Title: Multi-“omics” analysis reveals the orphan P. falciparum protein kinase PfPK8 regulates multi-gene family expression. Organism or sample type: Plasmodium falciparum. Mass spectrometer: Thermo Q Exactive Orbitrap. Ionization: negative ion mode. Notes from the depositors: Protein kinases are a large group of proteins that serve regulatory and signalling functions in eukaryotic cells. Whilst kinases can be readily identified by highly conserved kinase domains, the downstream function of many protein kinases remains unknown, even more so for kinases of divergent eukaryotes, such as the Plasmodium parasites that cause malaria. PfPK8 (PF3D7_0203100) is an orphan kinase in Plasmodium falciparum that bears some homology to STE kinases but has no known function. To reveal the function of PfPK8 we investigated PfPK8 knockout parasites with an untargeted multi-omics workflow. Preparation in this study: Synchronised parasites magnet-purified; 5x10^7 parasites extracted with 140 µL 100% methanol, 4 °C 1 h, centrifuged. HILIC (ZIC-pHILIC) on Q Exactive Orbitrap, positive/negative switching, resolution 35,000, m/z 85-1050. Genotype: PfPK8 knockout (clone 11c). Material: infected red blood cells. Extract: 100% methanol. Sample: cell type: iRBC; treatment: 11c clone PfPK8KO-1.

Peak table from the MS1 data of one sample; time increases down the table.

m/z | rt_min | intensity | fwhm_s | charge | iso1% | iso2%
487.306 | 9.87 | 1.4e5 | 22 | - | - | -
475.118 | 9.90 | 2.7e5 | 4 | - | - | -
238.069 | 9.90 | 2.7e5 | 5 | - | - | -
185.106 | 9.90 | 1.9e5 | 29 | - | - | -
221.082 | 9.90 | 1.9e5 | 4 | - | - | -
112.981 | 9.92 | 1.3e5 | 10 | - | - | -
486.196 | 9.95 | 2.8e5 | 21 | - | - | -
93.973 | 9.97 | 2.7e5 | 7 | - | - | -
609.318 | 9.97 | 1.5e5 | 15 | - | - | -
106.981 | 9.97 | 8.4e4 | 10 | - | - | -
475.264 | 9.98 | 1.9e5 | 5 | - | - | -
240.100 | 9.98 | 1.3e5 | 10 | - | - | -
357.090 | 9.98 | 8.0e4 | 7 | - | - | -
123.902 | 10.00 | 4.7e5 | 79 | - | - | -
171.102 | 10.00 | 1.4e5 | 24 | - | - | -
164.035 | 10.01 | 2.3e5 | 25 | - | - | -
399.251 | 10.01 | 1.4e5 | 6 | - | - | -
103.015 | 10.01 | 5.5e4 | 12 | - | - | -
864.568 | 10.03 | 8.2e4 | 6 | - | - | -
100.986 | 10.03 | 6.9e4 | 24 | - | - | -
498.176 | 10.04 | 1.4e5 | 5 | - | - | -
241.217 | 10.06 | 1.4e5 | 15 | - | - | -
623.334 | 10.07 | 2.0e5 | 17 | - | - | -
105.936 | 10.07 | 7.1e4 | 30 | - | - | -
129.039 | 10.09 | 4.2e5 | 23 | - | - | -
135.021 | 10.09 | 2.0e5 | 4 | - | - | -
135.044 | 10.09 | 1.9e5 | 4 | - | - | -
417.189 | 10.09 | 1.6e5 | 7 | - | - | -
128.025 | 10.09 | 8.3e4 | 11 | - | - | -
143.072 | 10.09 | 8.1e4 | 41 | - | - | -
1190.987 | 10.09 | 7.9e4 | 7 | - | - | -
112.977 | 10.10 | 1.7e5 | 6 | - | - | -
239.061 | 10.10 | 1.6e5 | 9 | - | - | -
372.222 | 10.10 | 7.9e4 | 7 | - | - | -
219.176 | 10.10 | 5.7e4 | 9 | - | - | -
237.038 | 10.12 | 2.2e5 | 6 | - | - | -
237.032 | 10.15 | 2.1e5 | 6 | - | - | -
136.040 | 10.15 | 1.9e5 | 6 | - | - | -
241.091 | 10.15 | 8.0e4 | 7 | - | - | -
99.045 | 10.15 | 5.8e4 | 14 | - | - | -
1189.989 | 10.16 | 7.5e4 | 15 | - | - | -
301.088 | 10.19 | 2.9e5 | 12 | - | - | -
136.029 | 10.19 | 1.8e5 | 12 | - | - | -
233.154 | 10.19 | 1.2e5 | 18 | - | - | -
471.176 | 10.21 | 1.8e5 | 8 | - | - | -
740.503 | 10.21 | 1.8e5 | 7 | - | - | -
238.120 | 10.22 | 4.2e5 | 5 | - | - | -
475.264 | 10.22 | 2.7e5 | 9 | - | - | -
742.540 | 10.22 | 8.7e4 | 5 | - | - | -
1192.489 | 10.22 | 8.2e4 | 9 | - | - | -
144.030 | 10.24 | 4.4e5 | 21 | - | - | -
93.973 | 10.24 | 2.8e5 | 12 | - | - | -
126.020 | 10.24 | 1.9e5 | 10 | - | - | -
213.161 | 10.24 | 1.7e5 | 5 | - | - | -
215.104 | 10.24 | 1.6e5 | 33 | - | - | -
241.155 | 10.24 | 7.8e4 | 7 | - | - | -
112.977 | 10.27 | 1.5e5 | 14 | - | - | -
91.040 | 10.33 | 2.8e5 | 5 | - | - | -
93.973 | 10.35 | 3.2e5 | 6 | - | - | -
185.112 | 10.35 | 1.9e5 | 4 | - | - | -
144.067 | 10.36 | 1.2e5 | 24 | - | - | -
101.061 | 10.38 | 1.2e5 | 8 | - | - | -
1190.489 | 10.39 | 5.2e5 | 25 | - | - | -
237.181 | 10.39 | 2.2e5 | 6 | - | - | -
93.973 | 10.44 | 4.9e5 | 5 | - | - | -
1191.487 | 10.44 | 3.4e5 | 16 | - | - | -
1189.987 | 10.45 | 4.1e5 | 5 | - | - | -
237.193 | 10.45 | 2.3e5 | 15 | - | - | -
301.088 | 10.47 | 4.1e5 | 12 | - | - | -
479.188 | 10.47 | 1.7e5 | 19 | - | - | -
136.007 | 10.54 | 3.8e5 | 20 | - | - | -
239.056 | 10.54 | 2.0e5 | 10 | - | - | -
106.981 | 10.54 | 1.5e5 | 20 | - | - | -
118.799 | 10.54 | 1.4e5 | 19 | - | - | -
123.902 | 10.59 | 4.8e5 | 107 | - | - | -
174.986 | 10.59 | 3.2e5 | 5 | - | - | -
441.167 | 10.60 | 3.3e5 | 15 | - | - | -
236.994 | 10.60 | 2.7e5 | 7 | - | - | -
788.546 | 10.62 | 2.6e5 | 140 | - | - | -
384.144 | 10.62 | 1.1e5 | 6 | - | - | -
417.199 | 10.71 | 1.4e5 | 8 | - | - | -
185.106 | 10.71 | 1.1e5 | 3 | - | - | -
473.208 | 10.72 | 2.5e5 | 17 | 1 | 38 | -
623.334 | 10.72 | 1.9e5 | 14 | - | - | -
238.126 | 10.72 | 1.8e5 | 7 | - | - | -
221.082 | 10.72 | 1.4e5 | 106 | - | - | -
691.432 | 10.74 | 2.8e5 | 11 | 1 | 23 | -
143.108 | 10.74 | 2.0e5 | 118 | - | - | -
145.051 | 10.74 | 8.5e4 | 6 | - | - | -
337.017 | 10.75 | 7.2e4 | 3 | - | - | -
637.350 | 10.75 | 6.7e4 | 8 | - | - | -
200.173 | 10.75 | 6.6e4 | 3 | - | - | -
735.271 | 10.77 | 2.8e5 | 9 | 1 | 34 | 24
513.146 | 10.77 | 2.2e5 | 10 | 1 | 24 | 21
130.075 | 10.77 | 2.0e5 | 7 | - | - | -
112.993 | 10.77 | 1.4e5 | 9 | - | - | -
711.308 | 10.77 | 1.2e5 | 8 | - | - | -
512.203 | 10.77 | 1.1e5 | 11 | - | - | -
607.350 | 10.77 | 8.1e4 | 8 | - | - | -
395.124 | 10.77 | 7.1e4 | 8 | - | - | -
103.999 | 10.77 | 7.1e4 | 7 | - | - | -
101.061 | 10.79 | 1.4e5 | 101 | - | - | -
419.171 | 10.79 | 1.1e5 | 13 | - | - | -
305.082 | 10.79 | 5.6e4 | 7 | - | - | -
743.271 | 10.80 | 2.9e5 | 8 | 1 | 40 | 21
609.317 | 10.80 | 1.2e5 | 14 | 1 | 46 | -
658.265 | 10.80 | 1.2e5 | 11 | 1 | 31 | -
495.250 | 10.80 | 7.0e4 | 9 | - | - | -
624.337 | 10.80 | 6.1e4 | 10 | - | - | -
471.177 | 10.82 | 5.2e5 | 13 | 1 | 24 | -
497.227 | 10.82 | 2.9e5 | 13 | 1 | 22 | -
448.180 | 10.82 | 2.5e5 | 15 | 1 | 30 | -
717.529 | 10.82 | 1.7e5 | 139 | 1 | 25 | -
113.036 | 10.82 | 1.4e5 | 15 | - | - | -
554.251 | 10.82 | 1.1e5 | 10 | 1 | 39 | -
513.209 | 10.82 | 1.0e5 | 15 | 1 | 17 | -
335.069 | 10.82 | 8.3e4 | 7 | - | - | -
241.217 | 10.82 | 8.0e4 | 107 | - | - | -
293.115 | 10.82 | 6.1e4 | 12 | - | - | -
563.215 | 10.82 | 5.9e4 | 9 | - | - | -
101.736 | 10.82 | 5.5e4 | 13 | - | - | -
275.047 | 10.83 | 1.6e5 | 14 | - | - | -
773.254 | 10.83 | 1.4e5 | 8 | - | - | -
103.015 | 10.83 | 8.8e4 | 96 | - | - | -
765.252 | 10.83 | 6.2e4 | 6 | - | - | -
299.066 | 10.83 | 5.6e4 | 24 | - | - | -
399.250 | 10.85 | 2.0e5 | 77 | - | - | -
527.154 | 10.85 | 2.0e5 | 9 | 1 | 23 | -
131.085 | 10.85 | 6.0e4 | 12 | - | - | -
535.155 | 10.87 | 1.8e5 | 8 | - | - | -
330.167 | 10.87 | 1.2e5 | 13 | - | - | -
621.275 | 10.88 | 1.9e5 | 13 | 1 | 33 | -
279.099 | 10.88 | 1.2e5 | 16 | - | - | -
105.936 | 10.88 | 9.3e4 | 74 | - | - | -
642.254 | 10.88 | 5.4e4 | 18 | 1 | 30 | -
130.098 | 10.90 | 2.8e5 | 12 | - | - | -
130.079 | 10.90 | 2.6e5 | 12 | - | - | -
144.067 | 10.90 | 1.7e5 | 89 | - | - | -
789.549 | 10.90 | 1.0e5 | 123 | - | - | -
267.104 | 10.90 | 7.3e4 | 8 | - | - | -
516.331 | 10.90 | 6.3e4 | 14 | - | - | -
316.152 | 10.91 | 4.4e5 | 17 | - | - | -
289.056 | 10.91 | 2.0e5 | 13 | - | - | -
420.164 | 10.91 | 1.6e5 | 15 | 1 | 27 | -
274.105 | 10.91 | 1.3e5 | 14 | - | - | -
351.056 | 10.91 | 9.3e4 | 12 | - | - | -
143.035 | 10.91 | 5.4e4 | 8 | - | - | -
384.179 | 10.93 | 1.1e5 | 15 | - | - | -
228.099 | 10.93 | 6.4e4 | 38 | - | - | -
130.051 | 10.93 | 5.4e4 | 47 | - | - | -
438.236 | 10.95 | 3.7e5 | 21 | - | - | -
478.161 | 10.95 | 6.9e4 | 13 | - | - | -
305.029 | 10.95 | 6.5e4 | 11 | - | - | -
187.098 | 10.96 | 1.4e5 | 54 | - | - | -
112.977 | 10.96 | 1.4e5 | 26 | - | - | -
317.155 | 10.96 | 7.1e4 | 13 | - | - | -
404.156 | 10.98 | 2.4e5 | 15 | - | - | -
190.583 | 10.98 | 1.8e5 | 17 | 2 | 17 | -
234.082 | 10.98 | 9.2e4 | 21 | 1 | 11 | -
675.267 | 10.98 | 6.3e4 | 21 | - | - | -
786.530 | 10.98 | 5.4e4 | 37 | - | - | -
89.024 | 10.99 | 4.5e5 | 6 | - | - | -
745.559 | 10.99 | 1.4e5 | 99 | - | - | -
439.239 | 10.99 | 9.7e4 | 17 | - | - | -
403.183 | 11.01 | 5.6e4 | 19 | - | - | -
226.165 | 11.03 | 1.1e5 | 87 | 1 | 20 | -
218.080 | 11.04 | 5.4e4 | 13 | - | - | -
159.078 | 11.06 | 2.3e5 | 13 | - | - | -
562.119 | 11.06 | 7.8e4 | 16 | - | - | -
266.090 | 11.06 | 7.4e4 | 13 | - | - | -
361.137 | 11.06 | 6.0e4 | 20 | - | - | -
99.045 | 11.06 | 5.5e4 | 96 | - | - | -
219.099 | 11.08 | 1.7e5 | 32 | 1 | 13 | -
152.996 | 11.08 | 9.3e4 | 25 | - | - | -
459.150 | 11.09 | 5.5e4 | 15 | - | - | -
716.526 | 11.11 | 2.9e5 | 139 | - | - | -
112.994 | 11.13 | 1.5e5 | 23 | - | - | -
160.950 | 11.14 | 7.3e4 | 77 | - | - | -
227.104 | 11.16 | 1.6e5 | 18 | - | - | -
293.115 | 11.16 | 8.2e4 | 21 | - | - | -
112.997 | 11.16 | 6.7e4 | 9 | - | - | -
245.114 | 11.18 | 5.6e5 | 20 | 1 | 12 | -
570.244 | 11.18 | 7.4e4 | 19 | 1 | 31 | -
396.186 | 11.18 | 6.3e4 | 30 | - | - | -
165.570 | 11.19 | 1.1e5 | 15 | - | - | -
189.088 | 11.21 | 3.2e5 | 18 | 1 | 7 | -
112.979 | 11.21 | 1.1e5 | 6 | - | - | -
267.096 | 11.21 | 6.4e4 | 20 | - | - | -
214.833 | 11.21 | 6.4e4 | 53 | - | - | -
296.137 | 11.23 | 3.6e5 | 16 | - | - | -
784.151 | 11.23 | 3.2e5 | 15 | 1 | 38 | 9
193.072 | 11.23 | 9.6e4 | 86 | - | - | -
453.335 | 11.23 | 8.1e4 | 73 | - | - | -
178.072 | 11.23 | 5.4e4 | 13 | - | - | -
354.129 | 11.24 | 1.3e5 | 16 | - | - | -
391.572 | 11.24 | 6.9e4 | 12 | - | - | -
89.024 | 11.26 | 4.0e5 | 6 | - | - | -
423.153 | 11.26 | 1.5e5 | 17 | 1 | 23 | -
130.079 | 11.26 | 1.4e5 | 7 | - | - | -
679.504 | 11.26 | 8.8e4 | 74 | - | - | -
